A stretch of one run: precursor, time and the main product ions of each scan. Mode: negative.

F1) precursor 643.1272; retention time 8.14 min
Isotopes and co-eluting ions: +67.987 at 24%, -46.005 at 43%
{"m_z": [111.0171,128.0368,143.0519,254.0834,272.0835,273.0904,304.0622,305.0750,306.0673,337.0662,338.0549,384.9906,408.0182,426.0084,430.9822,431.0026,467.0836,505.9887,528.9664,531.0432,540.0537,544.9105,545.0319,545.8391,564.1376,620.0310,624.9988,643.1210], "ab": [8,16,8,16,43,8,24,8,16,8,100,8,8,8,16,8,8,8,8,8,8,8,8,8,8,16,16,40]}

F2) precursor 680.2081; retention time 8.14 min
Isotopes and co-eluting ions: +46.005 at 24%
{"m_z": [128.0383,146.0472,257.0891,275.0700,368.1109,386.0969,386.1273,404.1249,404.1447,469.0261,523.1589,551.1472,554.0903,554.1102,555.9971,556.0137,572.1523,634.1974,643.9837,652.1429,652.1968,662.1422,662.1855,662.2145,664.0671,680.2049], "ab": [8,4,4,8,8,4,4,8,4,4,4,4,4,4,15,8,4,4,4,4,11,4,15,4,4,100]}

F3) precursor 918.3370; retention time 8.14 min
{"m_z": [425.0577,652.2004,662.2109,680.0693,680.1902,680.2122,680.2379,681.2241,843.3070], "ab": [25,25,25,25,50,100,25,25,25]}

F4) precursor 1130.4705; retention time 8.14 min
{"m_z": [619.9890,680.2086,918.2997,918.3295,918.3763,919.2878,919.3389], "ab": [20,20,100,100,20,20,40]}

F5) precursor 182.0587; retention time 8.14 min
{"m_z": [78.9607], "ab": [100]}

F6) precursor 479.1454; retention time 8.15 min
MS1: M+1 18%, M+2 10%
{"m_z": [78.9582,82.0316,86.0229,120.0146,127.0844,128.0366,134.0309,134.0423,153.0574,153.0713,158.9204,171.0653,171.0837,176.9426,179.0441,195.0779,197.0513,201.0718,221.0617,227.0454,229.0910,245.0599,263.0665,314.0660,332.0898,350.0930,443.1310,461.1286], "ab": [10,5,10,5,5,100,40,5,10,5,5,5,21,10,10,10,5,5,44,10,10,26,26,15,26,34,10,10]}

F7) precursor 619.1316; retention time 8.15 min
{"m_z": [128.0334,158.9328,176.9408,221.0638,262.0669,272.9553,280.0746,290.9579,296.0468,304.0618,314.0585,328.0207,328.0359,346.0219,350.1009,352.9171,408.0063,426.0165,472.0612,484.9614,487.9707,490.0836,490.1179,505.9911,522.0531,601.1218,601.9868,602.0109], "ab": [12,17,12,12,12,32,12,12,17,12,41,17,12,17,12,12,100,17,17,23,17,55,17,29,17,58,17,29]}

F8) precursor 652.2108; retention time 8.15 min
{"m_z": [96.9653,128.0366,247.0745,257.0752,259.0186,275.0859,304.0544,304.9715,306.0644,312.0919,326.0361,328.0359,328.0589,338.0260,347.0735,348.0742,360.0323,386.1212,404.1243,523.1549,554.1061,572.1246,633.1071,634.0479,634.1646,634.1823,634.2142,652.2030], "ab": [5,10,5,5,5,10,5,5,10,5,10,5,5,5,5,5,10,10,10,14,10,10,19,10,14,19,10,100]}

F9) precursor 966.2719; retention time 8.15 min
{"m_z": [264.0177,323.0946,362.0053,384.9817,402.9952,482.9552,485.1501,611.1227,652.2030,665.2253,686.0285,686.0506,686.0653,686.0800,686.1536,687.0520,707.1893,707.2117,707.2603,749.2055,767.2121,767.2393,767.2861,768.2205,865.2032,948.2600,963.2293,966.2582], "ab": [1,1,2,1,12,3,1,1,1,1,6,3,1,1,1,1,1,1,1,1,1,7,1,1,1,2,1,100]}

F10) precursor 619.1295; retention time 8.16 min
{"m_z": [143.0450,254.0786,272.0854,288.0650,296.0517,304.0544,306.0718,314.0635,338.0467,408.0204,490.0961,611.1470,619.1312], "ab": [6,5,30,7,3,10,100,4,14,5,6,35,5]}

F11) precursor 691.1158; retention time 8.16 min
{"m_z": [96.9681,158.9151,254.0786,272.0877,304.0569,306.0767,306.0939,311.0998,320.0407,329.1031,334.0516,338.0208,338.0518,360.0350,362.0000,403.0008,464.0964,482.9676,559.1318,562.0728,575.1198,593.1352,594.1280,633.1106,673.0765,686.0322,686.0543,691.1057], "ab": [5,5,9,14,14,9,9,5,9,9,5,5,18,5,9,37,14,18,9,9,9,100,9,9,23,25,14,69]}

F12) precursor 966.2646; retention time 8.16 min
{"m_z": [323.0971,361.9946,402.9867,593.1112,665.2253,686.0248,691.1021,707.1968,707.2230,749.2209,767.2198,865.2528,948.2686,963.1421,963.2075,966.2669], "ab": [1,1,1,1,1,1,1,1,1,1,2,1,2,1,1,100]}

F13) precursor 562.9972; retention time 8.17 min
{"m_z": [78.9620,96.9751,111.0215,120.9663,128.0399,143.0384,158.9241,176.9390,194.9701,211.0006,216.9405,224.9838,241.0120,257.0416,257.0732,272.0856,272.9601,274.9300,275.0978,290.9653,304.0596,305.0061,306.0745,323.0241,384.9765,402.9955,519.0048,523.1649], "ab": [9,12,12,3,9,3,12,6,15,3,3,3,3,3,6,6,6,3,6,6,9,9,6,15,29,100,9,9]}

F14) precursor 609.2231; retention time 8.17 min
{"m_z": [78.9570,96.9709,153.0558,158.9241,168.0374,225.0534,253.0495,271.0552,272.0810,272.9532,286.0464,300.0472,304.0449,304.0596,305.0306,306.0819,328.0464,338.0366,361.9976,364.0162,386.0083,386.9862,387.9903,403.0040,404.9753,406.0024,426.0284,577.9914], "ab": [20,20,20,20,20,20,60,100,40,20,40,20,60,80,20,80,20,40,20,20,20,20,20,40,20,20,60,20]}

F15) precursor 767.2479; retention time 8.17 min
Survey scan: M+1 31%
{"m_z": [119.0315,161.0426,179.0555,221.0661,263.0712,263.0804,305.0846,306.0622,323.0974,341.0998,399.9829,402.0060,413.1200,485.1505,503.1477,545.1594,545.1857,575.1741,593.1390,611.1163,611.1267,612.1345,665.1969,665.2259,691.0841,707.2123,749.2022,749.2330], "ab": [7,15,30,7,22,7,15,15,37,7,7,15,7,15,7,15,7,7,7,7,15,7,7,15,7,100,22,37]}

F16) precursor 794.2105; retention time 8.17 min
{"m_z": [272.0880,306.0745,611.1440,612.1310,612.1519], "ab": [4,6,100,6,4]}

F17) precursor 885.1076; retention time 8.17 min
{"m_z": [306.0622,408.0038,539.0546,611.1371,612.1205,707.2272], "ab": [10,10,10,100,10,10]}

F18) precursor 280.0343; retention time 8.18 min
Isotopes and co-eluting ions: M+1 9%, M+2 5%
{"m_z": [78.9595,96.9695], "ab": [60,100]}

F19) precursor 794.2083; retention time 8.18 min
{"m_z": [120.0101,128.0351,160.0083,171.0728,179.0424,197.0475,210.0851,215.0612,215.0757,249.0532,254.0788,272.0856,286.0464,304.0596,306.0745,338.0469,401.1247,415.0959,425.0719,433.0965,435.1136,482.0944,554.1164,554.1429,593.1117,611.1371,612.1345,612.1623], "ab": [3,20,3,3,5,3,3,3,3,14,5,33,5,24,16,6,8,6,5,12,5,5,18,5,5,100,6,6]}

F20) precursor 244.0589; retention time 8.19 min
{"m_z": [59.0195,60.9951,61.0192,78.9608,80.9674,95.9663,96.9710,122.9854,123.9926,152.0146,167.0354], "ab": [5,39,5,100,5,75,29,7,8,8,3]}

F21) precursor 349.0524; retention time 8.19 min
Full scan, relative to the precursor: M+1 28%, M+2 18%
{"m_z": [60.9929,78.9596,95.9622,96.9696,101.0238,123.9894,128.0368,152.0077,152.0164], "ab": [20,100,80,80,20,40,40,40,40]}

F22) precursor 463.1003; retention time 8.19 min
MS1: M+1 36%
{"m_z": [59.0174,78.9621,96.9710,231.1034,280.0351,311.0259], "ab": [5,14,100,5,9,5]}

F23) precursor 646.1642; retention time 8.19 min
{"m_z": [78.9608,96.9682,182.0312,190.9417,254.0633,272.0905,280.0374,281.0400,304.0623,306.0723,320.0965,571.2284,625.1393,628.2947], "ab": [10,73,3,3,3,7,100,3,10,10,7,3,3,3]}

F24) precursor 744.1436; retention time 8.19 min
{"m_z": [96.9724,176.9298,194.9448,280.0351,378.0086,463.0988,561.1013,622.0165,646.1464], "ab": [14,11,100,35,9,4,4,4,6]}

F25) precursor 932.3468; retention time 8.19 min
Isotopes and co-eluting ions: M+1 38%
{"m_z": [176.9261,176.9373,194.9467,221.0600,280.0351,584.1531,586.2061,651.0956,732.1018,744.1921,749.1105,826.2480,826.2803,914.3100,929.3784,929.4126], "ab": [25,25,75,25,75,25,25,25,25,25,25,75,75,100,25,25]}

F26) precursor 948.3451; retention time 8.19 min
{"m_z": [96.9696,280.0351,565.0223,565.0424,583.0363,748.1032,748.1186,766.0850,850.0820,930.3338,930.3853,932.3493,932.3879,933.3235,933.3750,945.3171,945.3430,948.3350], "ab": [4,4,8,4,4,8,4,4,4,4,4,30,4,8,4,4,4,100]}

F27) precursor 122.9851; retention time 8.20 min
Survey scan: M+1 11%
{"m_z": [62.9674,78.9496,78.9583], "ab": [40,20,100]}

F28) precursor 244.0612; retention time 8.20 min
{"m_z": [59.0152,60.9951,78.9596,80.9636,95.9608,96.9682,122.9870,123.9926,152.0094,167.0336], "ab": [4,41,100,4,51,21,9,15,9,4]}

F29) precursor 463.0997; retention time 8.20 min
{"m_z": [62.9641,78.9583,95.9594,95.9677,96.9682,145.0605,167.0354,280.0351], "ab": [4,30,5,5,100,4,4,5]}

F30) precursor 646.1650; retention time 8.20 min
{"m_z": [96.9696,254.0834,272.0928,280.0327,288.0654,304.0598,306.0723,338.0446,611.1376], "ab": [21,4,31,17,5,13,100,17,31]}

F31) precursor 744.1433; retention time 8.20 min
{"m_z": [96.9696,176.9373,194.9448,280.0092,280.0351,306.0846,359.9929,377.9867,378.0141,561.0847,611.1341,646.1500], "ab": [8,24,100,5,65,5,8,5,23,5,8,5]}

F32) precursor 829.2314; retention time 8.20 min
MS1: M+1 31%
{"m_z": [78.9596,96.9696,176.9354,194.9467,279.1681,280.0374,280.0845,359.9929,378.0141,445.0861,463.0957,628.1397,628.1538,646.0000,646.1214,646.1607,829.2234], "ab": [6,9,3,16,3,100,3,3,3,3,9,13,16,3,9,26,9]}

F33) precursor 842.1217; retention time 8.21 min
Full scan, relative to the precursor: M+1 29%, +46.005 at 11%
{"m_z": [96.9724,176.9354,194.9448,280.0445,378.0168,463.0927,463.1048,475.9686,475.9901,538.0083,561.0580,561.0847,628.1573,646.1607,646.1857,659.0435,744.0771,744.1422,744.1844,798.2288,829.3650], "ab": [15,22,100,37,46,15,7,7,7,7,15,30,7,47,22,15,7,37,15,7,7]}

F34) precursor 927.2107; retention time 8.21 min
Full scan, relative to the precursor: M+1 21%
{"m_z": [78.9558,96.9696,176.9354,194.9467,280.0351,280.0539,359.9955,378.0222,463.0806,543.0621,561.0647,561.0780,628.1432,628.1573,646.1678,726.0806,726.1336,726.1714,744.1537,745.1430,829.1505,829.1788,829.2396,829.2719,830.2069,830.2555,927.2163], "ab": [7,21,14,100,45,14,7,28,14,14,14,28,7,7,71,7,21,7,45,7,7,7,56,14,7,7,28]}

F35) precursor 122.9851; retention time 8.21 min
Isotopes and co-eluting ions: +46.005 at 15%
{"m_z": [78.9621], "ab": [100]}

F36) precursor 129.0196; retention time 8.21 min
{"m_z": [122.9807], "ab": [100]}

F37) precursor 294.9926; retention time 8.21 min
{"m_z": [67.0201,78.9583,85.0315,96.9724,111.0097,129.0197,136.9868,138.9840,154.9933,155.0073,155.0196,199.0092], "ab": [8,13,5,5,100,5,5,5,10,8,5,10]}

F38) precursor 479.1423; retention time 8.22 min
{"m_z": [111.0052,128.0336,134.0490,155.0003,158.9083,158.9207,171.0748,171.0821,191.0116,195.0821,221.0641,245.0581,263.0714,332.0749,350.0936], "ab": [40,100,20,40,20,40,40,20,20,40,80,40,40,20,40]}

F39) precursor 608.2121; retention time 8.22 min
{"m_z": [59.0131,78.9596,96.9724,122.9870,158.9242,168.0430,169.0499,176.9242,176.9354,194.9428,194.9526,202.9474,242.0735,243.0780,262.0196,272.0766,280.0280,304.0549,306.0452,325.0226,384.9796,386.9727,386.9920,405.0095,425.0722,425.0896,426.0201,426.0403], "ab": [12,9,9,9,3,100,6,3,6,9,12,3,52,6,3,3,6,9,6,6,9,9,6,9,15,6,9,6]}

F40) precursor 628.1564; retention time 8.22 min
{"m_z": [78.9596,96.9668,122.9823,168.0393,202.9494,242.0822,248.0122,262.0218,280.0233,306.0403,356.0023,386.0031,386.0417,445.0802,542.1260,608.0638,608.0880,611.1376], "ab": [23,6,6,23,100,17,12,29,6,6,6,12,6,42,6,12,6,6]}

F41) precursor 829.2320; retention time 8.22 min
{"m_z": [96.9710,202.9534,262.0196,280.0327,445.0802,463.0746,463.0867,463.1199,628.1432,646.1642], "ab": [8,11,5,100,17,5,8,8,11,44]}

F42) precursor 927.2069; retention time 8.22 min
{"m_z": [78.9596,96.9668,176.9354,194.9448,280.0351,359.9929,360.0062,376.8348,378.0086,463.0806,463.0988,543.0392,543.0687,561.0647,561.0847,561.0980,562.0870,628.1327,646.1607,726.1033,726.1335,744.1384,745.1699,808.0885,829.2112,830.2271,927.2163], "ab": [4,8,28,74,66,8,4,4,44,8,8,4,12,8,8,8,8,8,100,8,4,54,4,4,25,4,8]}

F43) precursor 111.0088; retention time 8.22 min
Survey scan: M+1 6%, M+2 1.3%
{"m_z": [78.9621], "ab": [100]}

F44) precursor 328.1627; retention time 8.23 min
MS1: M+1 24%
{"m_z": [56.9969,78.9583,96.9696,111.0126,111.0186,118.9535,136.9933,145.0961,154.9968,158.9295], "ab": [3,67,100,6,3,6,3,35,6,3]}

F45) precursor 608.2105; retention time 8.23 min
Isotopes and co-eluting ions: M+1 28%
{"m_z": [59.0131,78.9608,96.9696,145.0944,168.0412,242.0757,262.0218,304.0598,386.9810,425.0664], "ab": [24,11,8,8,100,70,11,5,5,8]}

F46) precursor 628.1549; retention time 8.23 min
{"m_z": [78.9596,96.9682,122.9823,168.0375,176.9373,202.9554,242.0800,247.9990,248.0211,254.0767,262.0218,263.0281,304.0525,386.0169,405.0095,445.0891,445.1158,608.0430,608.0707], "ab": [25,6,6,63,6,100,32,13,6,6,54,6,6,13,13,70,6,6,6]}

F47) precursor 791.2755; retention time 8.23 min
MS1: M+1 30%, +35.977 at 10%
{"m_z": [122.9854,168.0393,202.9414,202.9494,242.0844,262.0218,306.0452,351.1118,386.0114,425.0751,426.0229,445.0802,489.0988,548.1856,608.1885,608.2128,628.1115,628.1397,646.1714], "ab": [30,45,30,45,100,60,60,30,15,30,15,74,15,30,15,30,15,59,15]}

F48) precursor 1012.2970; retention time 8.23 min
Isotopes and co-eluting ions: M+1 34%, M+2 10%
{"m_z": [96.9641,168.0466,190.9514,242.0866,243.0386,280.0257,351.1039,445.0831,463.1018,628.1292,628.1503,646.1571,647.1398,726.0881,731.2352,767.2366,811.2031,826.6237,829.1708,829.2274,830.2433,952.3071,994.2698,1012.2905], "ab": [8,4,4,12,4,16,4,12,8,8,16,27,4,4,4,4,16,4,12,91,16,8,4,100]}

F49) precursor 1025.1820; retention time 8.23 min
{"m_z": [176.9410,194.9389,194.9487,280.0304,378.0031,475.9686,561.0613,628.1186,646.1428,646.1607,659.0471,659.0724,726.1298,744.1039,744.1537,745.1545,811.1992,829.1667,829.2274,829.2638,842.0996,842.1241,927.1436,927.1992,928.1879,965.1724,1012.2861,1025.1844], "ab": [14,20,14,14,7,7,7,7,14,20,14,7,14,14,82,14,7,7,27,14,20,27,13,100,14,7,7,14]}

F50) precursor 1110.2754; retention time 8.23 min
{"m_z": [176.9354,194.9409,280.0304,561.0580,628.1362,646.1571,726.1184,744.1307,744.1614,811.1871,811.2151,829.2274,829.2719,909.1635,909.1762,909.2397,927.1265,927.1564,927.1992,928.1879,1012.2101,1012.2816,1013.3056,1092.2570,1110.2747], "ab": [6,12,6,6,6,6,6,18,18,6,6,24,12,18,24,12,6,24,65,6,6,91,12,12,100]}

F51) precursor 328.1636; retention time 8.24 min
{"m_z": [59.0131,78.9583,96.9668,122.9854,145.0994,168.0411], "ab": [22,100,4,8,20,8]}

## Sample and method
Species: Homo sapiens
MS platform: ABI Sciex 6600 TripleTOF
Strain: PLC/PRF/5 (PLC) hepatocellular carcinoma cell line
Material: Cultured cells
Genotype: circLARP2 knockout
Sample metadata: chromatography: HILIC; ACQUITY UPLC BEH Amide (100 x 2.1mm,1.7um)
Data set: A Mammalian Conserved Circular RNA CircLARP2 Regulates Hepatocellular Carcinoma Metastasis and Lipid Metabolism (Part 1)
